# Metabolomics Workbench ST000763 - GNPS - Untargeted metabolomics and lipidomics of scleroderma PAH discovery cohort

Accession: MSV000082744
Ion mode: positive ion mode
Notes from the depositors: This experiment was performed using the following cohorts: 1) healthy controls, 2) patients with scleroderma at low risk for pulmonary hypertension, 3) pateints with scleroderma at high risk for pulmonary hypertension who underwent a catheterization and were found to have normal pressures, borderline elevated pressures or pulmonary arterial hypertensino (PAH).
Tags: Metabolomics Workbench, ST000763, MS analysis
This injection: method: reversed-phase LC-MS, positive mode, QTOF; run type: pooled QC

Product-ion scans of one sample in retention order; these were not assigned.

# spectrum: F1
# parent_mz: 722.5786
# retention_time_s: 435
Peak m/z	Relative
579.5339	11
580.5376	14
581.5412	100

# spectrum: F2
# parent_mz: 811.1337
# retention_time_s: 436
Peak m/z	Relative
184.0735	100
627.5294	3
751.5176	6
788.6124	10
793.6563	5

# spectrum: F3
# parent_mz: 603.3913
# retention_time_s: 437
Peak m/z	Relative
88.1151	100
89.1205	9
223.0620	20
279.1162	55
370.3683	25
585.3827	48

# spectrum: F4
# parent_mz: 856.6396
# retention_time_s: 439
Peak m/z	Relative
184.0738	11
219.1735	1
220.1771	1
739.6257	1
786.5490	1
797.5308	1
798.6317	17
856.6414	100

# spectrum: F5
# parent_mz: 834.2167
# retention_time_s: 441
Peak m/z	Relative
184.0731	6
223.0622	3
281.0518	5
341.0163	3
355.0689	16
371.1011	19
429.0897	7
445.1198	9
650.5811	7
651.5852	9
774.5771	5
775.5773	15
776.6083	3
834.2177	100

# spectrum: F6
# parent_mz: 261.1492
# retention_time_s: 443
Peak m/z	Relative
98.9760	100
99.9806	32
140.0007	37
141.0029	28
141.0414	18
159.0332	32
159.9986	26
160.0356	31
177.0726	21
178.0691	9
178.0983	11
200.0593	8
201.0096	13
201.0603	14

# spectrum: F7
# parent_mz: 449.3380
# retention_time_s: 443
Peak m/z	Relative
59.0630	61
162.9448	5
250.2559	4
350.3369	3
410.3038	9
419.3121	49
419.8083	3
449.3375	100

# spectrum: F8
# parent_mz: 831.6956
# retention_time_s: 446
Peak m/z	Relative
184.0734	18
773.6500	32
831.6856	100

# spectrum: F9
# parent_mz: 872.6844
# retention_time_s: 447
Peak m/z	Relative
184.0735	13
814.6294	100

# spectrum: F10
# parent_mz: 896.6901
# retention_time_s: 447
Peak m/z	Relative
184.0723	9
713.5819	9
791.6521	4
795.6269	5
811.5933	6
837.5763	46
838.6299	100

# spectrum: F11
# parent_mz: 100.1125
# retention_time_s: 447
Peak m/z	Relative
53.0409	4
54.8949	3
55.0575	100
58.0671	5
83.0875	61
100.1141	73

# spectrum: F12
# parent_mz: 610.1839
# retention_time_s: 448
Peak m/z	Relative
147.0657	3
221.0843	16
266.9991	13
281.0517	16
311.2574	6
339.2896	6
355.0704	70
371.1004	3
400.9850	9
415.0361	7
489.0542	3
575.5021	10
577.1230	4
610.1830	100

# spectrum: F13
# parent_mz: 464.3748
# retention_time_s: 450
Peak m/z	Relative
74.0977	55
88.1092	2
147.0611	3
149.0222	6
343.0144	21
434.3212	9
447.1091	4
447.1336	6
464.3807	100

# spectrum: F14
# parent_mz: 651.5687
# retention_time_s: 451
Peak m/z	Relative
59.0625	22
135.0800	1
261.1094	1
347.1760	2
403.2377	1
459.3108	1
534.5270	3
552.5481	1
591.5781	1
616.6078	2
633.6219	2
649.4598	1
651.5670	100

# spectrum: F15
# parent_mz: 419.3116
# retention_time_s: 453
Peak m/z	Relative
71.0894	4
84.0806	2
149.0241	17
162.9484	12
184.0652	2
222.0201	8
262.2511	6
275.1633	6
293.1691	2
293.1840	3
336.2060	2
392.3124	3
410.3047	17
419.3118	100

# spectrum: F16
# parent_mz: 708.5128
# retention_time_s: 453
Peak m/z	Relative
439.2018	4
495.2643	17
551.3268	25
607.3890	39
663.4517	79
708.5096	100

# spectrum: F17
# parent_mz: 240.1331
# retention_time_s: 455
Peak m/z	Relative
73.0304	4
84.0828	6
85.0414	27
114.0309	3
127.0858	56
149.0175	3
153.1015	4
155.0514	3
156.0724	3
177.0571	3
195.1212	3
198.0869	16
223.1385	3
240.1358	100

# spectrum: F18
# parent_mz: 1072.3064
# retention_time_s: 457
Peak m/z	Relative
221.0839	1
267.0001	1
281.0519	3
297.0847	1
341.0190	3
355.0693	14
371.1012	15
429.0874	9
445.1213	9
503.1072	5
519.1394	3
577.1241	1
1037.2710	11
1072.3071	100

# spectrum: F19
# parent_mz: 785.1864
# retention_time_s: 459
Peak m/z	Relative
184.0727	100
626.5803	6
643.5804	19
760.6061	24
767.6271	16

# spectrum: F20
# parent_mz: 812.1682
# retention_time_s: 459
Peak m/z	Relative
184.0722	54
626.5864	10
628.5855	8
652.5992	9
750.5715	20
751.5760	14
752.5703	12
776.5842	13
777.5898	15
787.6625	74
788.6717	60
809.6449	100
810.6507	84
812.1603	48

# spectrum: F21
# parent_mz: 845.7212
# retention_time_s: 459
Peak m/z	Relative
184.0733	16
787.6662	100
845.7164	23

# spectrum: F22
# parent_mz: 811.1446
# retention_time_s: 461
Peak m/z	Relative
184.0737	18
626.5838	12
627.5859	64
628.5913	6
750.5791	11
751.5799	100
752.5828	21
787.6750	6
811.1459	14

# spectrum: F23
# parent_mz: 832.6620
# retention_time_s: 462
Peak m/z	Relative
184.0728	8
185.0782	1
386.2792	1
612.6106	2
630.6175	2
649.5187	4
652.6293	5
670.6367	10
691.6060	5
773.5138	6
774.6335	19
803.1179	2
829.9961	1
832.6664	100

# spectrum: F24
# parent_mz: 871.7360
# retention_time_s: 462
Peak m/z	Relative
184.0732	13
813.6828	100
871.7349	21

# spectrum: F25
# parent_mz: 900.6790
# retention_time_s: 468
Peak m/z	Relative
184.0735	10
813.6823	24
841.5930	3
842.6573	4
900.6794	100

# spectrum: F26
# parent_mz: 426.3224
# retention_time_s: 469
Peak m/z	Relative
88.1129	1
100.1140	2
162.9467	11
184.0717	2
222.0193	4
262.2519	8
264.2704	1
339.2013	1
376.3951	2
406.3463	1
409.2103	1
411.3170	3
417.3122	15
426.3177	100

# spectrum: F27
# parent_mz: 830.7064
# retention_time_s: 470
Peak m/z	Relative
184.0731	12
185.0768	4
186.0772	2
587.5947	1
605.6030	3
767.6591	8
772.6206	3
785.6660	5
811.6784	1
812.7000	1
823.6642	3
824.6660	3
825.6628	2
830.7020	100

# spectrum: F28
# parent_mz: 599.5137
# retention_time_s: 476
Peak m/z	Relative
59.0642	11
313.2648	1
314.2729	1
325.2685	1
564.4884	3
599.5110	100

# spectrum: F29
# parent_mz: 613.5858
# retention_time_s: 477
Peak m/z	Relative
313.2728	16
314.2767	21
339.2888	13
340.2921	25
578.5209	100
596.5320	7

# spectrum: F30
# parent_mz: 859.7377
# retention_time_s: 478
Peak m/z	Relative
184.0732	21
758.5606	3
801.6821	100

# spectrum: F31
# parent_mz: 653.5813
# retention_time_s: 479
Peak m/z	Relative
59.0632	16
88.1111	2
236.2391	3
355.2789	4
356.2856	5
356.3200	2
379.2873	3
576.4979	3
576.5689	8
594.5750	2
618.5582	6
635.6265	2
643.5325	3
653.5754	100

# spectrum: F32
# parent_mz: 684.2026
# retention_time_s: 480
Peak m/z	Relative
147.0655	4
207.0320	7
221.0840	12
266.9991	5
281.0504	8
295.1030	4
341.0174	36
355.0698	29
400.9835	5
429.0878	61
475.0029	2
489.0540	3
684.1992	100

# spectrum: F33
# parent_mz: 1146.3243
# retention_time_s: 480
Peak m/z	Relative
221.0820	1
266.9949	1
281.0516	3
341.0175	3
355.0700	11
371.0998	11
429.0875	10
445.1181	10
503.1059	4
519.1390	2
577.1215	1
593.1478	1
1111.2854	10
1146.3247	100

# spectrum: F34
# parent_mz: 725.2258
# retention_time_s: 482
Peak m/z	Relative
59.0636	13
59.0792	2
165.0939	1
335.1228	7
361.2656	2
413.2625	3
542.4996	6
626.5955	3
643.5240	31
643.5773	2
666.4891	6
725.2300	100

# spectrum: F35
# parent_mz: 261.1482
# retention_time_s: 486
Peak m/z	Relative
98.9753	100
99.9797	41
140.0030	14
141.0028	8
158.9967	11
159.0341	27
159.9990	6
160.0368	57
200.0614	6
201.0648	31
244.0988	7

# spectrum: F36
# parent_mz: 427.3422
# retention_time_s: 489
Peak m/z	Relative
86.0975	4
107.0889	3
118.9227	9
136.9309	4
162.9454	42
184.0721	9
185.1175	6
222.0185	21
264.2667	39
295.2042	7
376.3903	9
383.1583	5
416.9849	4
418.3200	100

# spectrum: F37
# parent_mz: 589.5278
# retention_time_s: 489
Peak m/z	Relative
59.0625	28
221.1241	3
370.3432	3
370.3523	5
589.5247	100

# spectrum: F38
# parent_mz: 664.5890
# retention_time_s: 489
Peak m/z	Relative
252.2661	5
264.2687	22
337.2696	6
339.2899	19
365.3067	9
367.3194	8
616.5953	7
628.5989	26
629.5443	72
646.6133	100
647.5359	3
647.5682	8
664.5945	86

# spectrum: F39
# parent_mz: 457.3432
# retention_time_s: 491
Peak m/z	Relative
162.9466	9
222.0194	3
264.2695	8
397.2933	4
418.3203	24
418.8102	4
427.3265	100
427.8339	11

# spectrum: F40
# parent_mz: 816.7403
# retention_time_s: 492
Peak m/z	Relative
125.0001	4
184.0728	100
185.0761	35
798.6915	16
814.0934	8

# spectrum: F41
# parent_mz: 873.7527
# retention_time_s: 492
Peak m/z	Relative
184.0727	14
815.6983	100
873.7469	24

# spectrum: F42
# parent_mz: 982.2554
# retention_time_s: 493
Peak m/z	Relative
223.0638	1
267.0006	1
281.0515	4
297.0826	2
341.0175	4
355.0705	13
371.1017	16
415.0402	1
429.0884	8
445.1195	11
503.1036	2
519.1376	3
900.6830	1
982.2558	100

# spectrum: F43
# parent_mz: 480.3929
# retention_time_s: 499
Peak m/z	Relative
88.1132	75
89.1161	31
90.1188	3
393.2313	2
420.3198	3
480.3935	100

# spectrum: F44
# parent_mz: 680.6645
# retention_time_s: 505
Peak m/z	Relative
59.0633	13
369.3517	1
381.2984	3
383.3147	3
435.3388	1
463.3799	1
495.2624	2
519.4371	1
551.3264	3
575.4992	1
604.6034	4
607.3888	3
663.4500	13
680.6639	100

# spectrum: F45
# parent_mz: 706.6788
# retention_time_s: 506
Peak m/z	Relative
59.0630	12
264.2668	1
612.6130	1
630.6162	3
648.6267	1
704.4246	1
706.6797	100

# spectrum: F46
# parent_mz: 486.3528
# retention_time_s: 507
Peak m/z	Relative
59.0686	5
60.0730	1
88.1138	38
100.1119	3
399.2521	10
486.3539	100

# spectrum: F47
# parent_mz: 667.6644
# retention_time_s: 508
Peak m/z	Relative
236.2347	10
264.2675	3
339.2894	20
340.2944	19
367.3193	17
368.3225	20
586.5959	4
604.6019	54
622.6086	29
632.5649	100
649.6307	12
650.5767	18

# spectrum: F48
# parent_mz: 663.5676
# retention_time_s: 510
Peak m/z	Relative
147.1167	3
161.1323	4
277.2159	5
295.2259	12
369.3522	66
370.3546	3
439.2044	3
495.2676	9
551.3272	8
562.3952	4
576.4160	5
607.3876	10
645.6404	10
663.5636	100

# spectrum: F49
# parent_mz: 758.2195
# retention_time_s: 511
Peak m/z	Relative
147.0657	3
184.0737	1
207.0321	2
221.0845	6
266.9986	1
281.0515	26
295.1023	2
326.9659	2
341.0181	12
355.0704	9
415.0365	8
429.0892	15
503.1075	21
758.2192	100

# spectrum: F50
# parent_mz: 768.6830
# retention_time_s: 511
Peak m/z	Relative
88.1127	14
184.0729	5
282.2760	5
310.3112	1
389.3014	4
495.3980	1
495.4141	1
579.5364	1
627.5229	3
670.6112	1
686.5864	2
706.6160	2
750.5529	4
768.6729	100

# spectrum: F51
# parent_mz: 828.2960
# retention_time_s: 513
Peak m/z	Relative
88.1121	17
184.0729	77
264.2693	16
577.5186	16
645.4703	17
647.6363	13
648.6470	12
727.5594	18
768.5664	69
769.4778	17
809.7028	32
810.7076	100
811.6410	46
828.2900	64

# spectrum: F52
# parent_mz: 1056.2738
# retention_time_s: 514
Peak m/z	Relative
223.0626	1
266.9983	1
281.0500	3
297.0815	1
341.0157	3
355.0685	12
371.1001	17
429.0870	8
445.1185	11
503.1077	2
519.1374	3
593.1600	1
1056.2714	100

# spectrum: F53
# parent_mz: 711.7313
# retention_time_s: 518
Peak m/z	Relative
74.0997	4
88.1134	21
327.2255	3
343.2474	7
369.3614	4
606.6180	5
619.6291	5
620.6261	14
624.6267	11
630.6221	3
638.6259	4
648.6302	13
666.6339	5
711.7319	100

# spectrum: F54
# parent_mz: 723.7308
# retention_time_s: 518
Peak m/z	Relative
88.1135	41
264.2694	4
369.3525	13
370.3548	18
600.6109	2
618.6176	26
624.6301	2
636.6292	12
688.5721	2
723.7336	100

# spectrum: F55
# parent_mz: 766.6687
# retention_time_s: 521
Peak m/z	Relative
88.1133	19
171.1165	1
184.0740	1
308.2938	4
361.2721	2
748.5350	1
766.6669	100

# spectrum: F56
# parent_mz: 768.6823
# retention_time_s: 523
Peak m/z	Relative
88.1134	15
89.1169	1
184.0725	1
467.3727	4
495.4039	5
579.5314	4
627.5314	1
768.6793	100

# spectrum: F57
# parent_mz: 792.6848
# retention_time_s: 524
Peak m/z	Relative
88.1132	20
184.0735	5
369.3463	2
519.4031	1
579.5216	1
603.5379	1
606.5441	1
607.5574	5
651.5412	2
733.4993	1
757.6668	1
775.7551	1
792.6780	100

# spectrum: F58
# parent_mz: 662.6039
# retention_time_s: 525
Peak m/z	Relative
262.2510	31
280.2638	5
429.3715	13
445.3671	4
626.6205	9
644.6313	100

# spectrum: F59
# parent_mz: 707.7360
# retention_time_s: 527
Peak m/z	Relative
59.0628	3
88.1128	27
184.0741	2
434.3441	2
602.6251	2
608.6324	5
620.6288	11
630.5423	2
644.6271	9
644.6642	2
662.6403	4
672.5872	4
690.7178	3
707.7364	100

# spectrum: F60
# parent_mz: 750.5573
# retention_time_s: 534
Peak m/z	Relative
88.1133	5
264.2689	6
265.2715	3
615.6254	3
632.6342	7
633.6353	42
651.6478	14
709.3791	100
750.5566	64
